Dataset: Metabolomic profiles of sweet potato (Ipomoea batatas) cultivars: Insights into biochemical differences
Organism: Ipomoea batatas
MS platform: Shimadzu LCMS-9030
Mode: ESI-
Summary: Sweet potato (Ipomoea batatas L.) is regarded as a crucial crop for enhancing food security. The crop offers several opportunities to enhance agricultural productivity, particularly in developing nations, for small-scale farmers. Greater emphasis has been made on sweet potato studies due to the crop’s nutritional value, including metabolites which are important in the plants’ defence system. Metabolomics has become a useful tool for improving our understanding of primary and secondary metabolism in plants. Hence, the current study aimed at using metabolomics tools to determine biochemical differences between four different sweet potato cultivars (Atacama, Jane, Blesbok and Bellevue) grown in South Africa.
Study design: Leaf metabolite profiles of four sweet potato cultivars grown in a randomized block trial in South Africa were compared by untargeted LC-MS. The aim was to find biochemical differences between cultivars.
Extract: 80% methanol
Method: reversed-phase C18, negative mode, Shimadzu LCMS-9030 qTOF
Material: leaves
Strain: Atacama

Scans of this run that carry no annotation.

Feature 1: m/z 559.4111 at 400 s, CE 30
[253.0929, 10%]; [277.2175, 100%]

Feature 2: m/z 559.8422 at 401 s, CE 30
[253.0928, 13%]; [254.0956, 4%]; [277.2173, 66%]; [278.2209, 100%]

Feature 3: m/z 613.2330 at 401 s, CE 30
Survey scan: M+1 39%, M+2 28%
[100.9329, 100%]; [116.9277, 90%]; [142.9432, 18%]; [154.9485, 14%]; [156.9588, 26%];
[167.9503, 22%]; [170.9390, 27%]; [180.9603, 13%]; [184.9563, 17%]; [226.9631, 14%];
[250.9648, 23%]; [277.2159, 34%]; [298.9830, 26%]; [307.0169, 20%]; [361.1479, 22%];
[387.1618, 44%]; [415.1634, 17%]; [435.1856, 57%]; [567.2189, 15%]; [577.2148, 20%];
[613.2354, 14%]

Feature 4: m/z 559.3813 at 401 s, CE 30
[253.0931, 10%]; [277.2174, 100%]

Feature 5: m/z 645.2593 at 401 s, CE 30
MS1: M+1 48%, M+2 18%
[100.9331, 100%]; [130.9442, 90%]

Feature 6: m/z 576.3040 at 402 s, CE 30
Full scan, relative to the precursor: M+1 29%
[379.2862, 100%]

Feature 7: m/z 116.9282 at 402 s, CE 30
[100.9259, 100%]

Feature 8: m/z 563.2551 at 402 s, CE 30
[206.9955, 4%]; [224.0701, 6%]; [225.0089, 10%]; [242.0815, 4%]; [277.2178, 51%];
[278.2212, 100%]; [279.2223, 5%]; [503.2987, 13%]; [563.2546, 60%]

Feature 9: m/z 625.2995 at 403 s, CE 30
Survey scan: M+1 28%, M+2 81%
[381.2268, 100%]

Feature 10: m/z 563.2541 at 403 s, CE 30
[224.0689, 7%]; [225.0075, 11%]; [277.2177, 63%]; [278.2206, 100%]; [395.2805, 8%];
[503.2989, 16%]; [563.2531, 63%]

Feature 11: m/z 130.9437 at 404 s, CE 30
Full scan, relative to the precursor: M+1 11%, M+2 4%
[100.9332, 100%]

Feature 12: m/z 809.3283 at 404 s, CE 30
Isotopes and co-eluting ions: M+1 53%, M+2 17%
[100.9330, 61%]; [130.9436, 100%]; [295.2278, 7%]

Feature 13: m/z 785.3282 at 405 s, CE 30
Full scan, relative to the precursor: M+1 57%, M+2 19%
[100.9334, 52%]; [130.9439, 100%]

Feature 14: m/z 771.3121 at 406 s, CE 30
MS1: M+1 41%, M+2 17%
[116.9278, 100%]

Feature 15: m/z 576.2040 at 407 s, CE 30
[152.9955, 29%]; [225.0073, 15%]; [279.2352, 11%]; [379.2852, 100%]; [576.2023, 10%]

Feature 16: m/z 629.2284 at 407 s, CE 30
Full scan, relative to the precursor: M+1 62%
[116.9283, 100%]; [170.9383, 15%]; [184.9559, 14%]; [256.9419, 14%]; [379.2841, 9%];
[629.2275, 18%]

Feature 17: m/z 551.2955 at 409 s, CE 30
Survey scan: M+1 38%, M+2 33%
[489.0652, 100%]

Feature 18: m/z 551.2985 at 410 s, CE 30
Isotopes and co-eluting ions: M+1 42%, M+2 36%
[141.2773, 51%]; [225.0084, 100%]

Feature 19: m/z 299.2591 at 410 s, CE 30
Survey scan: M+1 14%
[281.2491, 22%]; [299.2577, 100%]

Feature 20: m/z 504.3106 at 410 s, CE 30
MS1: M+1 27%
[279.2333, 100%]

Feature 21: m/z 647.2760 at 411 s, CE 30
[100.9326, 100%]; [130.9434, 81%]; [529.3036, 39%]

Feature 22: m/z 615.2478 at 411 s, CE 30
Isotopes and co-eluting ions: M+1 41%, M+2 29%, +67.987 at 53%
[208.9458, 59%]; [214.9633, 100%]

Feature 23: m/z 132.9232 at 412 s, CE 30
[100.9326, 100%]

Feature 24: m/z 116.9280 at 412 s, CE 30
[100.9261, 100%]

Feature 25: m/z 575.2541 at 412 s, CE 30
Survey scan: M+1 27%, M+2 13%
[225.0093, 32%]; [575.2538, 100%]

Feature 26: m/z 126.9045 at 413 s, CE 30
[126.9038, 100%]

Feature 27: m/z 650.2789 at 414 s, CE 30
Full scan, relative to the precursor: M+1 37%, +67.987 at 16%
[100.9335, 65%]; [130.9440, 100%]; [343.3992, 6%]

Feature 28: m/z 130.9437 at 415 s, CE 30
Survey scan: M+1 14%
[100.9321, 100%]; [101.2119, 12%]

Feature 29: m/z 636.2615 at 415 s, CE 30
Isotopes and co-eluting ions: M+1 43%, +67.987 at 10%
[116.9283, 100%]

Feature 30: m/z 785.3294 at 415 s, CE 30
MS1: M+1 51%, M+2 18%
[100.9331, 80%]; [130.9435, 100%]; [265.1466, 60%]; [266.1525, 28%]

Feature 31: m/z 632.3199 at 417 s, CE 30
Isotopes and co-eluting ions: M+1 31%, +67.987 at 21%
[112.9844, 100%]

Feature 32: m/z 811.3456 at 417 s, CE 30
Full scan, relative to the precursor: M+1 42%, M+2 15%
[100.9330, 35%]; [130.9440, 100%]

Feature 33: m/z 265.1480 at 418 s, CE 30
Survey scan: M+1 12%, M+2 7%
[265.1471, 100%]

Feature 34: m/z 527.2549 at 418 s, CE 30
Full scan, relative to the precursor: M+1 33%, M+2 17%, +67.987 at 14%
[225.0082, 13%]; [527.2551, 100%]

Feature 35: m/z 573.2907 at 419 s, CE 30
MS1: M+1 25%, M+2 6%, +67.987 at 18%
[249.0631, 13%]; [255.2334, 63%]; [267.0676, 15%]; [280.2367, 10%]; [505.3023, 100%]

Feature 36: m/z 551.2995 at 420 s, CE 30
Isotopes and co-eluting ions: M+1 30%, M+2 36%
[551.2482, 100%]

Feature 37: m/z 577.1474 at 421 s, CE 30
[122.9749, 4%]; [125.0243, 7%]; [148.9910, 8%]; [152.9859, 13%]; [164.9862, 22%];
[182.9967, 5%]; [206.9966, 11%]; [225.0074, 100%]; [243.0185, 10%]; [277.2170, 14%];
[299.0444, 22%]; [577.1471, 10%]

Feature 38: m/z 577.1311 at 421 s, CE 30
[125.0241, 7%]; [134.9752, 4%]; [148.9909, 7%]; [152.9859, 13%]; [164.9859, 25%];
[182.9966, 6%]; [206.9967, 12%]; [225.0075, 100%]; [243.0181, 10%]; [277.2171, 14%];
[299.0440, 24%]; [577.1320, 11%]

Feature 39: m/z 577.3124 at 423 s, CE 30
[122.9752, 5%]; [125.0241, 8%]; [134.9754, 4%]; [148.9909, 9%]; [152.9860, 13%];
[164.9860, 25%]; [182.9966, 5%]; [206.9966, 11%]; [225.0076, 100%]; [243.0183, 10%];
[277.2174, 13%]; [299.0443, 23%]

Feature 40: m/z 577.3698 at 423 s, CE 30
[122.9753, 4%]; [125.0241, 7%]; [148.9911, 8%]; [152.9860, 13%]; [164.9861, 28%];
[182.9968, 5%]; [206.9969, 11%]; [225.0074, 100%]; [243.0183, 10%]; [277.2174, 12%];
[299.0444, 23%]

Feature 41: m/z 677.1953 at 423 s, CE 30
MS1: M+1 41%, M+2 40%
[116.9280, 83%]; [122.9755, 28%]; [152.9863, 35%]; [156.9589, 100%]; [172.9557, 28%];
[204.9250, 21%]; [225.0087, 66%]; [248.9190, 44%]; [277.2200, 29%]; [278.9262, 46%];
[280.9756, 36%]; [290.9238, 22%]; [366.9843, 12%]; [370.9753, 21%]; [559.2595, 30%];
[577.2102, 36%]; [641.1798, 33%]; [677.1964, 49%]

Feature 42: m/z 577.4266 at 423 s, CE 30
[122.9750, 4%]; [125.0242, 7%]; [148.9911, 8%]; [152.9860, 13%]; [164.9859, 25%];
[182.9964, 5%]; [206.9968, 11%]; [225.0075, 100%]; [243.0181, 11%]; [277.2177, 13%];
[299.0444, 23%]

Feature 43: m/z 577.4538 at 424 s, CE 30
[122.9754, 5%]; [125.0239, 8%]; [148.9910, 9%]; [152.9859, 13%]; [164.9862, 26%];
[182.9968, 6%]; [206.9967, 12%]; [225.0075, 100%]; [243.0181, 11%]; [277.2173, 13%];
[299.0443, 21%]

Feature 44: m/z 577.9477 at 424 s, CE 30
[122.9752, 6%]; [125.0239, 6%]; [148.9911, 8%]; [152.9858, 15%]; [164.9861, 27%];
[165.9894, 5%]; [182.9969, 6%]; [206.9971, 9%]; [225.0073, 100%]; [226.0106, 34%];
[243.0178, 11%]; [277.2180, 7%]; [278.2209, 12%]; [299.0448, 20%]; [300.0478, 11%]

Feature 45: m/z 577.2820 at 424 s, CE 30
[122.9753, 5%]; [125.0238, 7%]; [148.9912, 8%]; [152.9859, 12%]; [164.9859, 25%];
[182.9964, 5%]; [206.9967, 11%]; [225.0075, 100%]; [243.0177, 9%]; [277.2174, 13%];
[299.0443, 22%]

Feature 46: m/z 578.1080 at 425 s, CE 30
[122.9754, 6%]; [125.0241, 7%]; [134.9756, 5%]; [148.9912, 8%]; [152.9863, 13%];
[164.9860, 28%]; [165.9890, 6%]; [182.9974, 6%]; [206.9967, 11%]; [225.0075, 100%];
[226.0105, 33%]; [243.0181, 11%]; [277.2175, 7%]; [278.2205, 12%]; [299.0443, 18%];
[300.0476, 11%]

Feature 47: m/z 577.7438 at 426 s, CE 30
[122.9752, 5%]; [125.0240, 9%]; [134.9753, 5%]; [148.9912, 8%]; [152.9860, 14%];
[164.9863, 28%]; [165.9887, 4%]; [182.9959, 6%]; [206.9971, 12%]; [225.0074, 100%];
[226.0110, 27%]; [243.0174, 10%]; [277.2174, 7%]; [278.2212, 6%]; [299.0447, 20%];
[300.0474, 8%]

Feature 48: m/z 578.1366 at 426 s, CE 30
[122.9754, 5%]; [125.0241, 8%]; [134.9754, 4%]; [148.9910, 10%]; [152.9859, 15%];
[164.9860, 27%]; [165.9891, 7%]; [182.9965, 7%]; [206.9967, 12%]; [225.0074, 100%];
[226.0106, 35%]; [243.0181, 11%]; [277.2170, 7%]; [278.2213, 12%]; [299.0441, 19%];
[300.0480, 13%]; [578.1423, 24%]

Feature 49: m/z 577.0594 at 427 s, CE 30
[122.9753, 4%]; [125.0241, 8%]; [148.9910, 8%]; [152.9860, 12%]; [164.9861, 26%];
[182.9966, 5%]; [206.9969, 10%]; [225.0075, 100%]; [243.0179, 10%]; [277.2177, 13%];
[299.0445, 23%]

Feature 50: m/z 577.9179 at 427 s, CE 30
[122.9752, 5%]; [125.0235, 7%]; [148.9909, 8%]; [152.9859, 14%]; [164.9864, 25%];
[165.9890, 7%]; [206.9967, 12%]; [225.0076, 100%]; [226.0106, 35%]; [243.0185, 11%];
[277.2175, 6%]; [278.2209, 10%]; [299.0444, 18%]; [300.0477, 10%]

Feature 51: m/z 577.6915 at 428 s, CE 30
[122.9752, 6%]; [125.0241, 8%]; [134.9758, 5%]; [148.9910, 8%]; [152.9860, 14%];
[164.9861, 30%]; [182.9965, 7%]; [206.9963, 11%]; [225.0076, 100%]; [226.0105, 10%];
[243.0181, 9%]; [277.2177, 12%]; [299.0453, 20%]

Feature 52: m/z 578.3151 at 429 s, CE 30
[122.9754, 6%]; [125.0238, 9%]; [134.9754, 5%]; [148.9907, 10%]; [152.9859, 15%];
[164.9861, 28%]; [165.9891, 5%]; [182.9966, 6%]; [206.9971, 13%]; [225.0074, 100%];
[226.0104, 37%]; [243.0181, 11%]; [277.2174, 7%]; [278.2203, 12%]; [299.0445, 21%];
[300.0478, 11%]

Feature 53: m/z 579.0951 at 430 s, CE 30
[125.0240, 9%]; [152.9859, 11%]; [154.9829, 13%]; [164.9860, 21%]; [166.9831, 24%];
[208.9941, 13%]; [225.0074, 61%]; [226.0107, 37%]; [227.0048, 100%]; [245.0156, 12%];
[277.2180, 17%]; [299.0441, 11%]; [301.0417, 28%]

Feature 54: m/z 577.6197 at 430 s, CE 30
[122.9756, 5%]; [125.0240, 8%]; [134.9753, 4%]; [148.9913, 8%]; [152.9861, 13%];
[164.9862, 27%]; [182.9968, 5%]; [206.9969, 12%]; [225.0076, 100%]; [243.0181, 11%];
[277.2174, 13%]; [299.0447, 22%]

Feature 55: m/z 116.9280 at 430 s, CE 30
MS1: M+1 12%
[100.9253, 100%]

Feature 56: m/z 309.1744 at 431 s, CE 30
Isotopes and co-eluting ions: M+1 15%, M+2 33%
[183.1753, 12%]; [309.1749, 100%]

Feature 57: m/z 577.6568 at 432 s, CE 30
[122.9751, 5%]; [125.0243, 8%]; [134.9753, 5%]; [148.9910, 8%]; [152.9862, 14%];
[164.9861, 28%]; [182.9971, 5%]; [206.9967, 12%]; [225.0074, 100%]; [243.0187, 11%];
[277.2175, 12%]; [299.0443, 23%]

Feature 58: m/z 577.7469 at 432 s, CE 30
[125.0240, 8%]; [134.9751, 4%]; [148.9902, 7%]; [152.9864, 16%]; [164.9861, 27%];
[182.9979, 6%]; [206.9969, 11%]; [225.0073, 100%]; [226.0109, 20%]; [243.0184, 10%];
[277.2173, 8%]; [278.2201, 7%]; [299.0444, 21%]; [300.0482, 8%]

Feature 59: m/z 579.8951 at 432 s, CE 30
[125.0255, 9%]; [166.9837, 39%]; [184.9997, 10%]; [225.0071, 16%]; [226.0125, 8%];
[227.0048, 100%]; [228.0052, 32%]; [278.2202, 27%]; [301.0411, 27%]; [302.0431, 15%];
[575.4301, 8%]

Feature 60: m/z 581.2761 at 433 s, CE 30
[227.0079, 7%]; [581.2735, 100%]

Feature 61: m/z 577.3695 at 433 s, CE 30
[122.9757, 5%]; [125.0240, 7%]; [148.9911, 8%]; [152.9863, 14%]; [164.9862, 27%];
[182.9974, 4%]; [206.9971, 11%]; [225.0075, 100%]; [243.0183, 10%]; [277.2175, 13%];
[299.0444, 24%]

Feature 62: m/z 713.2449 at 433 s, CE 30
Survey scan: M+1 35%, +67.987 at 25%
[577.2703, 100%]

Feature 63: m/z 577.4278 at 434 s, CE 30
[122.9752, 5%]; [125.0239, 8%]; [148.9910, 8%]; [152.9859, 12%]; [164.9861, 27%];
[182.9969, 5%]; [206.9970, 11%]; [225.0076, 100%]; [243.0181, 9%]; [277.2176, 13%];
[299.0444, 23%]
